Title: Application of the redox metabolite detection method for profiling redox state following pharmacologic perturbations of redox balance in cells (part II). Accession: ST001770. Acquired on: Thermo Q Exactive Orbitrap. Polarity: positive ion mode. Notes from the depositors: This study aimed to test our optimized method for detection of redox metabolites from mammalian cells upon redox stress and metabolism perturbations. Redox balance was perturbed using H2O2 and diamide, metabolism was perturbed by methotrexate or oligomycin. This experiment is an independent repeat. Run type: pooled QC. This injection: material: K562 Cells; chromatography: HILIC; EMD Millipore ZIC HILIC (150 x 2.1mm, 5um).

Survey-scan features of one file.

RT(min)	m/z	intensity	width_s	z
11.28	134.045	2.2e5	13	-
11.28	768.030	2.0e5	13	-
11.28	212.105	9.4e4	9	-
11.28	139.050	8.7e4	111	-
11.28	538.165	8.3e4	20	-
11.28	400.243	8.0e4	142	-
11.28	88.039	7.5e4	9	-
11.28	298.992	7.5e4	11	-
11.28	351.068	7.5e4	17	-
11.28	934.089	6.3e4	9	-
11.28	159.040	5.7e4	11	-
11.28	366.069	4.8e4	17	-
11.32	127.039	1.2e6	13	1
11.32	261.036	9.7e5	13	1
11.32	243.026	9.7e5	15	1
11.32	631.169	6.1e5	9	1
11.32	278.063	5.2e5	13	-
11.32	177.050	5.1e5	11	-
11.32	408.160	4.3e5	13	1
11.32	343.053	3.3e5	13	-
11.32	521.066	3.3e5	11	-
11.32	98.984	2.9e5	17	-
11.32	287.087	2.7e5	13	-
11.32	543.048	2.3e5	13	-
11.32	587.109	2.2e5	9	-
11.32	158.045	1.8e5	15	-
11.32	402.977	1.8e5	15	-
11.32	199.032	1.7e5	13	-
11.32	790.013	1.6e5	15	-
11.32	362.119	1.1e5	13	-
11.32	298.052	1.1e5	13	-
11.32	475.203	9.8e4	9	-
11.32	269.076	9.7e4	11	-
11.32	431.102	9.5e4	13	-
11.32	488.164	8.5e4	11	-
11.32	109.028	8.2e4	13	-
11.32	565.030	7.9e4	9	-
11.32	100.112	7.0e4	74	-
11.32	364.100	6.3e4	13	-
11.32	241.082	5.6e4	9	-
11.32	391.181	5.4e4	11	-
11.32	310.310	4.9e4	33	-
11.35	188.175	8.4e5	74	-
11.35	449.076	6.4e5	15	1
11.35	305.000	1.4e5	15	-
11.35	260.052	1.1e5	11	-
11.35	373.050	9.5e4	24	-
11.35	471.059	7.6e4	13	-
11.35	490.993	7.0e4	11	-
11.35	174.128	5.2e4	63	-
11.39	484.276	8.3e5	17	1
11.39	140.995	3.8e5	17	-
11.39	333.057	2.2e5	22	-
11.39	226.180	1.8e5	241	-
11.39	391.043	1.3e5	15	-
11.39	448.363	8.6e4	102	-
11.39	238.180	6.1e4	118	-
11.39	221.149	6.1e4	13	-
11.39	265.008	6.1e4	9	-
11.39	178.122	5.6e4	13	-
11.39	198.128	4.8e4	87	-
11.43	187.000	8.8e5	17	-
11.43	370.073	3.8e5	13	-
11.43	404.025	3.4e5	20	-
11.43	243.073	2.3e5	22	-
11.43	204.147	1.1e5	20	-
11.43	431.383	8.2e4	102	-
11.43	204.027	7.4e4	15	-
11.43	131.162	5.7e4	83	-
11.43	409.183	5.7e4	35	-
11.43	384.402	5.5e4	17	-
11.43	350.922	4.9e4	17	-
11.46	442.146	7.2e5	15	1
11.46	746.097	6.5e5	15	1
11.46	208.982	4.3e5	22	-
11.46	290.145	2.2e5	13	-
11.46	295.093	2.0e5	15	-
11.46	230.964	1.8e5	24	-
11.46	464.128	1.3e5	15	-
11.46	768.078	1.2e5	13	-
11.46	291.082	8.7e4	13	-
11.46	426.007	8.0e4	20	-
11.46	128.070	6.8e4	109	-
11.46	172.169	6.2e4	150	-
11.46	265.055	5.8e4	24	-
11.46	282.221	5.8e4	46	-
11.46	374.155	5.1e4	9	-
11.46	227.175	5.0e4	20	-
11.46	148.080	4.9e4	28	-
11.50	304.161	2.9e5	13	-
11.50	252.992	1.3e5	20	-
11.50	263.087	1.2e5	24	-
11.50	208.169	1.2e5	517	-
11.50	336.139	9.5e4	9	-
11.50	276.155	8.4e4	11	-
11.50	120.056	6.6e4	46	-
11.50	395.122	6.3e4	9	-
11.50	172.133	5.3e4	120	-
11.54	706.082	1.5e5	46	-
11.54	323.068	1.3e5	17	-
11.57	645.130	3.3e5	15	1
11.57	181.008	1.2e5	22	-
11.57	218.984	8.4e4	46	-
11.57	253.102	6.8e4	26	-
11.57	372.951	6.3e4	17	-
11.57	452.843	5.7e4	17	-
11.57	328.940	5.7e4	15	-
11.57	551.952	5.5e4	17	-
11.57	275.934	5.1e4	22	-
11.61	142.948	6.2e5	33	-
11.61	192.050	2.2e5	13	-
11.61	706.225	1.4e5	41	-
11.61	706.368	1.3e5	28	-
11.61	206.055	1.2e5	39	-
11.61	382.865	7.9e4	22	-
11.61	380.857	7.9e4	22	-
11.61	667.112	6.4e4	13	-
11.61	360.883	6.1e4	11	-
11.61	240.924	5.9e4	17	-
11.64	618.072	2.8e5	24	-
11.64	262.906	2.6e5	28	-
11.64	618.198	2.3e5	46	-
11.64	340.080	1.8e5	13	-
11.64	617.822	1.7e5	48	-
11.64	164.930	1.4e5	26	-
11.64	617.697	9.5e4	17	-
11.64	262.139	9.1e4	24	-
11.64	237.108	5.7e4	13	-
11.64	220.117	5.2e4	24	-
11.64	300.891	5.1e4	22	-
11.64	290.098	5.0e4	13	-
11.64	145.049	4.9e4	37	-
11.64	177.091	4.9e4	35	-
11.72	489.964	6.0e4	15	-
11.72	372.065	5.5e4	9	-
11.75	339.263	8.7e5	105	-
11.75	205.154	7.8e5	17	1
11.75	168.989	4.0e5	13	-
11.75	234.077	3.3e5	37	-
11.75	617.947	2.5e5	48	-
11.75	212.953	2.4e5	11	-
11.75	467.996	2.3e5	20	-
11.75	201.984	2.0e5	15	-
11.75	618.324	1.7e5	17	-
11.75	705.938	1.2e5	17	-
11.75	706.511	1.2e5	11	-
11.75	164.128	1.0e5	28	-
11.75	332.912	7.9e4	11	-
11.75	203.006	7.5e4	33	-
11.75	173.103	5.7e4	15	-
11.75	209.153	5.7e4	15	-
11.75	186.016	5.1e4	9	-
11.75	129.066	5.0e4	31	-
11.79	130.159	6.3e5	187	-
11.79	454.096	3.6e5	13	1
11.79	158.165	3.6e5	22	-
11.79	238.038	3.0e5	13	-
11.79	129.138	2.4e5	28	-
11.79	657.122	2.2e5	15	1
11.79	190.971	2.1e5	13	-
11.79	150.979	2.1e5	11	-
11.79	212.091	1.7e5	9	-
11.79	617.696	1.2e5	9	-
11.79	309.165	1.2e5	20	-
11.79	177.957	8.5e4	37	-
11.79	90.091	6.1e4	70	-
11.79	484.116	6.0e4	13	-
11.79	72.081	5.6e4	39	-
11.79	112.112	5.6e4	22	-
11.79	192.005	5.3e4	9	-
11.79	374.062	5.2e4	48	-
11.83	175.119	1.4e5	48	-
11.83	619.165	1.3e5	13	-
11.83	669.078	8.3e4	13	-
11.83	476.078	8.1e4	11	-
11.83	749.081	6.5e4	11	-
11.83	651.107	6.3e4	11	-
11.83	128.953	4.8e4	17	-
11.86	277.102	6.2e5	13	1
11.86	444.031	6.1e5	41	1
11.86	590.089	3.4e5	13	1
11.86	147.113	2.6e5	13	-
11.86	259.092	1.7e5	13	-
11.86	130.086	1.5e5	15	-
11.86	298.187	1.4e5	11	-
11.86	129.102	1.0e5	11	-
11.86	466.013	9.2e4	13	-
11.86	308.081	9.1e4	13	-
11.86	257.153	8.6e4	52	-
11.86	612.071	7.3e4	11	-
11.90	827.922	9.1e4	13	-
11.90	285.069	8.8e4	11	-
11.94	284.196	5.7e5	107	-
11.94	626.902	1.3e5	20	-
11.94	271.053	7.8e4	13	-
11.94	289.139	7.6e4	76	-
11.94	702.897	6.6e4	9	-
11.94	308.090	4.9e4	25	-
11.97	171.138	1.4e5	473	-
11.97	620.898	1.3e5	22	-
11.97	212.105	9.7e4	13	-
11.97	544.904	7.9e4	9	-
11.97	177.113	5.6e4	81	-
11.97	384.402	5.5e4	28	-
12.01	245.076	7.8e5	15	1
12.01	524.955	3.1e5	17	1
12.01	563.948	3.0e5	22	1
12.01	604.922	2.8e5	20	1
12.01	499.002	2.3e5	20	-
12.01	285.199	9.2e4	102	-
12.01	358.233	8.5e4	50	-
12.05	249.071	1.1e6	15	1
12.05	547.971	6.4e5	17	1
12.05	194.084	4.4e5	152	-
12.05	968.942	3.7e5	13	1
12.05	523.971	3.6e5	20	1
12.05	990.918	2.0e5	15	1
12.05	522.921	1.9e5	17	-
12.05	212.086	1.6e5	28	-
12.05	212.084	1.5e5	39	-
12.05	97.029	1.5e5	17	-
12.05	507.961	1.2e5	41	-
12.05	540.933	1.2e5	15	-
12.05	97.027	1.2e5	20	-
12.05	985.968	1.0e5	13	-
12.05	184.065	8.8e4	15	-
12.05	225.071	7.8e4	22	-
12.05	383.217	6.6e4	59	-
12.05	325.042	5.2e4	11	-
12.05	561.967	4.9e4	9	-
12.05	219.195	4.8e4	70	-
12.08	259.021	8.1e5	17	1
12.08	621.938	3.8e5	11	1
12.08	322.089	2.2e5	17	-
12.08	299.013	1.9e5	24	-
12.08	422.035	1.7e5	17	-
12.08	637.915	1.4e5	11	-
12.08	288.084	1.2e5	15	-
12.08	530.033	1.1e5	20	-
12.08	125.071	9.4e4	218	-
12.08	109.028	8.1e4	13	-
12.08	138.055	6.7e4	28	-
12.08	258.073	5.9e4	13	-
12.08	719.913	5.6e4	11	-
12.08	213.015	5.3e4	15	-
12.08	426.990	5.1e4	11	-
12.12	292.982	7.2e5	11	-
12.12	277.198	5.9e5	526	-
12.12	338.039	4.3e5	11	-
12.12	528.941	3.9e5	26	-
12.12	243.026	3.8e5	15	-
12.12	176.994	3.1e5	11	-
12.12	417.969	3.0e5	15	-
12.12	277.031	2.9e5	20	-
12.12	314.963	2.6e5	13	-
12.12	225.015	2.3e5	15	-
12.12	127.039	2.1e5	20	-
12.12	279.158	1.7e5	526	-
12.12	137.983	1.7e5	11	-
12.12	212.043	1.7e5	17	-
12.12	204.086	1.2e5	20	-
12.12	152.056	1.0e5	22	-
12.12	414.005	9.8e4	61	-
12.12	140.995	9.7e4	11	-
12.12	218.975	9.3e4	13	-
12.12	740.847	6.3e4	20	-
12.12	260.001	5.3e4	9	-
12.12	337.008	5.2e4	13	-
12.12	240.905	5.2e4	9	-
12.12	776.949	4.9e4	11	-
12.15	193.034	3.7e5	11	-
12.15	386.060	3.0e5	13	-
12.15	142.938	2.8e5	17	-
12.15	139.002	2.7e5	11	-
12.15	147.029	2.7e5	11	-
12.15	175.024	2.2e5	11	-
12.15	264.071	2.0e5	13	-
12.15	846.949	1.8e5	15	-
12.15	129.018	1.7e5	11	-
12.15	339.344	1.7e5	239	-
12.15	207.005	1.2e5	13	-
12.15	262.887	1.1e5	17	-
12.15	368.050	1.1e5	9	-
12.15	648.888	8.1e4	20	-
12.15	378.959	7.3e4	11	-
12.15	723.784	7.2e4	9	-
12.15	215.094	7.1e4	31	-
12.15	190.034	6.7e4	22	-
12.15	251.185	5.9e4	115	-
12.15	111.008	5.9e4	9	-
12.15	208.045	5.5e4	22	-
12.15	290.268	5.2e4	81	-
12.19	238.092	3.9e5	17	-
12.19	824.970	2.4e5	17	1
12.19	340.018	6.8e4	20	-
12.19	320.061	6.5e4	11	-
12.19	176.961	5.6e4	22	-
12.19	365.206	5.3e4	48	-
12.19	172.097	4.8e4	9	-
12.23	256.030	2.0e5	17	-
12.23	482.934	1.8e5	15	-
12.23	212.106	1.2e5	15	-
12.23	297.056	1.1e5	20	-
12.23	364.202	1.1e5	15	-
12.23	868.930	8.3e4	15	-
12.23	680.997	7.8e4	20	-
12.23	340.062	5.7e4	17	-
12.23	282.221	5.2e4	15	-
12.23	698.970	4.9e4	15	-
12.26	702.980	9.6e4	15	-
12.26	400.969	7.4e4	24	-
12.26	230.990	6.9e4	17	-
12.26	149.117	5.3e4	39	-
12.30	416.985	6.0e4	41	-
12.30	967.957	6.0e4	9	-
12.30	724.962	5.3e4	17	-
12.34	709.933	9.2e5	57	-
12.34	710.077	9.1e5	50	-
12.34	621.192	5.0e5	37	-
12.34	709.647	3.6e5	35	-
12.34	710.506	2.2e5	43	-
12.34	383.399	2.0e5	109	-
12.34	464.081	2.0e5	13	-
12.34	340.267	1.9e5	105	-
12.34	621.067	1.8e5	37	-
12.34	823.986	1.0e5	15	-
12.34	845.965	9.5e4	15	-
12.34	464.373	8.7e4	26	-
12.34	372.065	6.8e4	30	-
12.34	372.034	6.5e4	11	-
12.34	706.367	5.4e4	9	-
12.34	250.188	5.3e4	150	-
12.34	144.138	4.9e4	41	-
12.37	505.960	4.8e5	20	-
12.37	710.363	4.6e5	48	-
12.37	606.084	4.0e5	15	1
12.37	827.921	3.2e5	43	-
12.37	828.589	1.7e5	43	-
12.37	521.938	1.4e5	22	-
12.37	112.050	9.3e4	35	-
12.37	628.065	8.8e4	13	-
12.37	404.025	8.1e4	24	-
12.37	154.086	6.3e4	183	-
12.37	522.987	5.5e4	20	-
12.37	374.062	5.1e4	24	-
12.41	709.790	6.4e5	52	1
12.41	621.443	5.7e5	33	-
12.41	621.568	4.6e5	41	-
12.41	505.974	4.4e5	26	-
12.41	185.128	1.7e5	24	-
12.41	353.003	1.6e5	30	-
12.41	527.957	1.5e5	28	-
12.41	603.937	8.6e4	28	-
12.41	618.197	8.3e4	9	-
12.41	619.914	6.2e4	15	-
12.41	543.920	5.6e4	22	-
12.41	221.149	5.5e4	15	-
12.41	546.987	5.5e4	15	-
12.44	369.249	9.3e5	24	1
12.44	621.318	6.4e5	39	-
12.44	621.694	2.8e5	33	-
12.44	710.650	1.8e5	28	-
12.44	616.081	1.7e5	15	-
12.44	827.753	1.2e5	33	-
12.44	617.063	1.1e5	17	-
12.44	257.153	9.5e4	17	-
12.44	639.048	5.8e4	15	-
12.44	993.704	4.9e4	9	-
12.44	351.150	4.9e4	9	-
12.48	306.092	3.1e5	13	-
12.48	621.819	1.7e5	33	-
12.48	191.139	1.7e5	17	-
12.48	163.133	1.6e5	519	-
12.48	495.075	1.4e5	17	-
12.48	371.013	1.1e5	28	-
12.48	328.074	9.1e4	15	-
12.48	205.086	7.6e4	161	-
12.48	392.995	7.0e4	35	-
12.48	638.062	6.7e4	11	-
12.48	127.061	5.1e4	102	-
12.48	178.122	5.0e4	59	-
12.48	167.106	5.0e4	39	-
12.48	145.049	4.9e4	76	-
12.52	710.220	6.9e5	59	-
12.52	828.088	3.6e5	46	-
12.52	155.079	3.3e5	15	-
12.52	344.184	3.1e5	15	1
12.52	70.065	2.7e5	22	-
12.52	236.998	1.8e5	43	-
12.52	177.061	1.1e5	13	-
12.52	157.170	1.0e5	59	-
12.52	170.092	9.6e4	61	-
12.52	275.037	7.1e4	11	-
12.52	517.057	6.5e4	11	-
12.52	529.971	5.1e4	15	-
12.55	179.128	9.0e4	20	-
12.55	113.107	6.0e4	35	-
12.55	212.087	5.9e4	17	-
12.55	184.181	4.9e4	30	-
12.59	357.249	4.0e5	26	1
